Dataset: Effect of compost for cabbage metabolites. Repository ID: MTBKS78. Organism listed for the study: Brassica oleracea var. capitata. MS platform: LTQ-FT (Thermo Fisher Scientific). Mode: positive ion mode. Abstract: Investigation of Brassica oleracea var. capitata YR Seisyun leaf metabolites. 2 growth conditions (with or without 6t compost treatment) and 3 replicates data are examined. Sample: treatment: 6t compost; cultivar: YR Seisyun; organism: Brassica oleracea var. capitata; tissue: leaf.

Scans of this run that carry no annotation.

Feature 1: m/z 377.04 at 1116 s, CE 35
mz_array <- c(307.97, 308.94)
intensity_array <- c(32, 100)

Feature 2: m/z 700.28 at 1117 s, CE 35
mz_array <- c(204.93, 217.31, 230.88, 233.69, 234.93, 239.35, 248.42, 263.14, 271.06, 276.13, 291.08, 308.06, 309.06, 315.14, 323.18, 324.07, 328.92, 341.17, 357.19, 358.73, 440.12, 490.24, 519.85, 520.71, 525.39, 585.38, 587.73, 602.54, 619.25, 624.91, 629.62, 681.09, 682.22, 683.47)
intensity_array <- c(8, 3, 2, 1, 100, 1, 3, 4, 11, 2, 7, 2, 7, 1, 16, 3, 1, 81, 2, 18, 1, 2, 16, 4, 2, 1, 3, 1, 3, 1, 1, 1, 2, 1)

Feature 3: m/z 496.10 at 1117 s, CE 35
mz_array <- c(146.90, 158.31, 185.22, 217.47, 240.38, 263.73, 268.25, 271.26, 282.97, 310.01, 326.93, 334.25, 351.08, 352.01, 359.07, 373.15, 375.22, 398.81, 416.29, 424.45, 441.67, 476.90, 478.94)
intensity_array <- c(1, 9, 2, 3, 10, 2, 6, 3, 6, 4, 22, 4, 13, 2, 10, 7, 34, 17, 16, 2, 8, 10, 100)

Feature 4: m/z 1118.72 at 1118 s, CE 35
mz_array <- c(981.88)
intensity_array <- c(100)

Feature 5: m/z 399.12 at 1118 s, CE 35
mz_array <- c(160.07, 237.05, 279.09, 322.15, 381.07, 382.07)
intensity_array <- c(29, 100, 5, 1, 2, 3)

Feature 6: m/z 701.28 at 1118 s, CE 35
mz_array <- c(204.48, 205.17, 235.05, 236.07, 264.01, 291.19, 324.35, 338.26, 342.25, 351.37, 359.18, 360.15, 397.91, 408.48, 415.97, 417.26, 457.67, 459.47, 471.30, 473.48, 481.75, 493.15, 495.19, 517.93, 520.94, 528.59, 532.04, 539.20, 552.35, 554.19, 557.84, 587.28, 597.01, 607.97, 655.03, 683.92)
intensity_array <- c(10, 16, 100, 58, 8, 40, 11, 12, 39, 19, 22, 16, 37, 8, 41, 7, 27, 14, 9, 9, 9, 13, 13, 21, 64, 8, 6, 11, 30, 24, 17, 30, 16, 25, 23, 35)

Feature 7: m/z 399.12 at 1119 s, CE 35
mz_array <- c(160.09, 237.15, 279.06, 367.00, 381.03, 382.10)
intensity_array <- c(28, 100, 4, 1, 1, 2)

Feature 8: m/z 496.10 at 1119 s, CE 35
mz_array <- c(160.28, 166.23, 170.06, 208.43, 283.34, 298.19, 302.22, 315.56, 325.21, 352.18, 374.73, 398.87, 403.98, 409.56, 413.50, 414.48, 416.26, 421.73, 439.27, 452.12, 461.00, 465.43, 478.28, 479.26)
intensity_array <- c(12, 9, 2, 7, 17, 3, 10, 4, 13, 8, 10, 62, 6, 12, 13, 13, 5, 5, 10, 2, 4, 12, 76, 100)

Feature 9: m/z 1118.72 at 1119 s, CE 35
mz_array <- c(486.02, 500.35, 672.16)
intensity_array <- c(39, 68, 100)

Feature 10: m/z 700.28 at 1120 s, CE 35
mz_array <- c(194.87, 204.94, 235.03, 247.89, 259.34, 263.09, 265.06, 266.75, 269.37, 279.23, 286.00, 291.25, 311.36, 323.23, 341.09, 358.89, 447.37, 452.28, 452.97, 455.70, 467.12, 472.50, 479.27, 482.93, 490.06, 519.41, 520.14, 538.60, 554.06, 587.26, 638.06, 641.97, 659.97, 666.10, 679.73, 682.22)
intensity_array <- c(3, 10, 99, 8, 20, 3, 2, 4, 4, 14, 9, 9, 7, 7, 100, 5, 4, 3, 9, 7, 4, 5, 6, 8, 11, 5, 24, 9, 3, 6, 5, 2, 6, 16, 4, 34)

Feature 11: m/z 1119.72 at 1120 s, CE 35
mz_array <- c(833.64, 854.97, 1091.87)
intensity_array <- c(30, 55, 100)

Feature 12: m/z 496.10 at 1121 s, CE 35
mz_array <- c(153.10, 160.13, 165.14, 194.99, 228.27, 236.21, 271.08, 276.94, 287.22, 350.22, 357.99, 375.29, 384.34, 388.53, 399.00, 399.80, 415.84, 424.26, 432.03, 438.11, 450.93, 460.50, 465.21, 475.66, 478.39, 479.10, 487.45)
intensity_array <- c(3, 3, 2, 2, 6, 2, 9, 7, 4, 3, 2, 31, 3, 2, 66, 13, 3, 1, 2, 6, 1, 6, 2, 8, 24, 100, 7)

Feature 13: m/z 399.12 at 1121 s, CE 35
mz_array <- c(160.07, 237.17, 279.17, 381.03, 382.05)
intensity_array <- c(27, 100, 2, 1, 2)

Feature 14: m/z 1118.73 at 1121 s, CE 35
mz_array <- c(607.33, 667.54, 961.95, 1081.93)
intensity_array <- c(38, 100, 52, 50)

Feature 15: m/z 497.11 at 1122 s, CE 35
mz_array <- c(160.13, 175.16, 222.16, 243.24, 288.49, 298.26, 324.20, 331.04, 335.06, 350.33, 366.16, 373.80, 375.19, 380.87, 394.66, 399.71, 404.98, 433.17, 441.58, 449.28, 451.34, 465.27, 466.47, 468.65, 475.41, 479.04, 479.73, 480.42, 487.97)
intensity_array <- c(37, 3, 3, 6, 9, 2, 5, 13, 6, 6, 6, 4, 7, 9, 19, 5, 2, 7, 5, 2, 1, 8, 6, 13, 11, 100, 13, 8, 2)

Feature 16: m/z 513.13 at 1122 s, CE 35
mz_array <- c(334.00, 350.38, 372.53, 398.30, 445.70, 453.01, 457.17, 495.36, 503.67)
intensity_array <- c(12, 38, 100, 10, 78, 24, 13, 87, 57)

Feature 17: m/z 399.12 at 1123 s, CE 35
mz_array <- c(160.16, 237.04, 279.07, 345.08, 382.16)
intensity_array <- c(28, 100, 3, 1, 2)

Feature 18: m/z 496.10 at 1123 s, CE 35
mz_array <- c(219.44, 229.18, 229.97, 248.97, 270.72, 315.90, 331.65, 334.43, 339.86, 349.21, 365.10, 373.82, 374.82, 375.58, 378.31, 386.53, 398.17, 399.00, 421.98, 423.05, 442.62, 443.49, 452.46, 460.01, 462.33, 467.73, 477.52, 478.89, 479.59)
intensity_array <- c(5, 7, 11, 4, 4, 5, 3, 9, 4, 12, 19, 21, 49, 8, 10, 4, 27, 69, 19, 14, 10, 7, 10, 3, 20, 11, 30, 100, 11)

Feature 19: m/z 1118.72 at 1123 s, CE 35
mz_array <- c(485.42, 956.21, 969.00, 1082.11)
intensity_array <- c(90, 100, 36, 14)

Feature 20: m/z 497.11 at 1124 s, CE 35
mz_array <- c(160.15, 268.13, 271.12, 288.84, 317.82, 333.81, 336.29, 366.46, 375.24, 379.42, 382.29, 390.13, 392.03, 399.94, 406.84, 420.17, 444.84, 452.33, 461.01, 462.97, 464.00, 465.85, 470.12, 478.37, 479.06, 479.92, 482.17, 487.79)
intensity_array <- c(22, 19, 19, 3, 9, 4, 4, 4, 53, 19, 29, 6, 8, 38, 16, 17, 6, 10, 14, 10, 17, 10, 5, 89, 100, 63, 13, 59)

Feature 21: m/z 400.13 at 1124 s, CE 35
mz_array <- c(131.17, 132.27, 160.14, 161.07, 175.20, 186.34, 219.94, 221.02, 230.96, 237.06, 238.06, 248.23, 250.16, 260.94, 271.03, 279.06, 280.05, 281.21, 311.19, 316.01, 323.08, 345.85, 346.53, 364.17, 366.99, 382.21, 383.10, 384.16)
intensity_array <- c(1, 1, 18, 30, 1, 1, 2, 1, 1, 48, 100, 1, 2, 3, 2, 3, 11, 2, 2, 1, 2, 4, 1, 2, 3, 3, 2, 2)

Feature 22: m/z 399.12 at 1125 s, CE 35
mz_array <- c(160.06, 237.05, 279.05, 382.17)
intensity_array <- c(28, 100, 2, 2)

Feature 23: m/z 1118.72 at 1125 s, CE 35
mz_array <- c(746.65, 780.91, 956.15, 1026.35)
intensity_array <- c(26, 65, 54, 100)

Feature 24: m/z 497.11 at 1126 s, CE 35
mz_array <- c(177.36, 238.18, 269.44, 283.39, 284.03, 296.92, 313.30, 315.94, 318.17, 324.06, 338.48, 348.22, 352.55, 355.22, 359.31, 375.02, 375.82, 378.16, 383.34, 398.93, 399.91, 413.38, 432.26, 434.55, 450.90, 453.02, 459.71, 465.29, 475.20, 479.12, 479.94)
intensity_array <- c(8, 9, 3, 24, 15, 21, 13, 15, 9, 6, 9, 8, 12, 6, 10, 36, 3, 4, 4, 17, 58, 5, 6, 6, 4, 7, 11, 9, 10, 100, 43)

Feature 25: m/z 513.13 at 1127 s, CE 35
mz_array <- c(165.38, 236.92, 252.48, 280.13, 305.16, 374.02, 380.74, 414.41, 423.33, 424.22, 437.50, 438.30, 478.38, 479.54, 495.17)
intensity_array <- c(30, 37, 22, 74, 25, 27, 93, 30, 54, 23, 46, 73, 31, 32, 100)

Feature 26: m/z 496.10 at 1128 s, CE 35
mz_array <- c(195.13, 227.98, 295.95, 303.56, 309.14, 316.25, 327.78, 331.10, 339.92, 357.18, 365.42, 367.01, 374.99, 379.21, 382.67, 402.08, 405.38, 410.08, 431.95, 437.08, 467.83, 476.39, 477.10, 478.23, 479.06, 480.80, 486.41)
intensity_array <- c(6, 3, 2, 4, 4, 2, 4, 2, 5, 7, 6, 4, 29, 3, 10, 3, 3, 3, 10, 3, 6, 17, 5, 56, 100, 10, 12)

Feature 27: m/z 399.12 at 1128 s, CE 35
mz_array <- c(160.11, 237.06, 279.07, 381.15, 382.17)
intensity_array <- c(27, 100, 5, 1, 2)

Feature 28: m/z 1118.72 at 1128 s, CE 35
mz_array <- c(887.24)
intensity_array <- c(100)

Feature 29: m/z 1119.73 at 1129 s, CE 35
mz_array <- c(680.37, 681.08, 781.25, 800.72, 1006.11, 1061.43)
intensity_array <- c(54, 40, 44, 60, 51, 100)

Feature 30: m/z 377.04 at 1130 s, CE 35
mz_array <- c(308.01, 308.98)
intensity_array <- c(33, 100)

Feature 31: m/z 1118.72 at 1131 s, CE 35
mz_array <- c(530.29, 942.65, 1100.29)
intensity_array <- c(15, 46, 100)

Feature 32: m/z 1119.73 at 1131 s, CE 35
mz_array <- c(491.51, 609.61, 910.98, 1006.71, 1100.95)
intensity_array <- c(18, 82, 24, 100, 46)

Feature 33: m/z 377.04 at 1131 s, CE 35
mz_array <- c(308.01, 309.00)
intensity_array <- c(29, 100)

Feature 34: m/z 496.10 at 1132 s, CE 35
mz_array <- c(195.19, 214.78, 229.16, 256.23, 282.38, 291.11, 297.45, 303.06, 305.36, 319.11, 333.07, 338.17, 345.31, 349.21, 351.18, 362.18, 362.79, 375.09, 399.12, 405.93, 411.28, 433.68, 438.41, 446.15, 451.90, 468.04, 469.38, 478.22, 479.17, 482.12)
intensity_array <- c(6, 9, 2, 5, 6, 2, 3, 6, 7, 3, 2, 4, 14, 7, 10, 11, 4, 24, 39, 5, 2, 6, 2, 18, 29, 3, 9, 14, 100, 6)

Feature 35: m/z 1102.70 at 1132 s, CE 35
mz_array <- c(339.22, 340.20, 357.27, 358.31, 372.34, 391.28, 485.28, 486.25, 487.18, 504.33, 505.33, 514.29, 536.11, 598.15, 607.23, 608.43, 647.25, 648.38, 665.22, 666.29, 745.21, 835.56, 858.93, 860.54, 874.52, 891.52, 892.40, 893.37, 970.57, 988.61, 989.60, 1043.42, 1044.46, 1073.57, 1083.59, 1084.67)
intensity_array <- c(9, 3, 2, 2, 5, 3, 19, 18, 7, 2, 2, 3, 3, 4, 6, 3, 24, 23, 100, 62, 2, 2, 2, 2, 2, 4, 15, 4, 5, 3, 2, 12, 16, 3, 19, 29)

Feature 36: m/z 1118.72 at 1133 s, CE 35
mz_array <- c(358.08, 488.31, 519.63, 832.66, 865.49, 881.85, 993.19, 1077.60, 1082.90)
intensity_array <- c(28, 21, 64, 94, 100, 49, 71, 21, 74)

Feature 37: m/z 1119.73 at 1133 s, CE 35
mz_array <- c(499.15, 544.31, 609.21, 760.42)
intensity_array <- c(100, 46, 74, 50)

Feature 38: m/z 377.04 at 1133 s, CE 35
mz_array <- c(307.97, 308.96)
intensity_array <- c(30, 100)

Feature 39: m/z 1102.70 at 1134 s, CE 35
mz_array <- c(339.18, 372.15, 391.31, 392.35, 456.26, 485.31, 486.32, 487.29, 504.31, 505.32, 598.37, 607.26, 608.38, 619.31, 632.43, 647.32, 648.32, 665.28, 666.36, 745.40, 746.45, 834.11, 835.31, 874.62, 891.52, 892.35, 893.39, 970.45, 971.53, 988.50, 989.47, 1043.46, 1044.50, 1073.48, 1083.64, 1084.68)
intensity_array <- c(5, 3, 3, 2, 2, 24, 15, 5, 7, 2, 3, 9, 3, 3, 3, 27, 13, 100, 62, 3, 3, 4, 3, 2, 7, 14, 6, 5, 9, 4, 4, 12, 17, 3, 13, 35)

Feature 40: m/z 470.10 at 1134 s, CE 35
mz_array <- c(162.12, 323.51, 324.11)
intensity_array <- c(32, 20, 100)
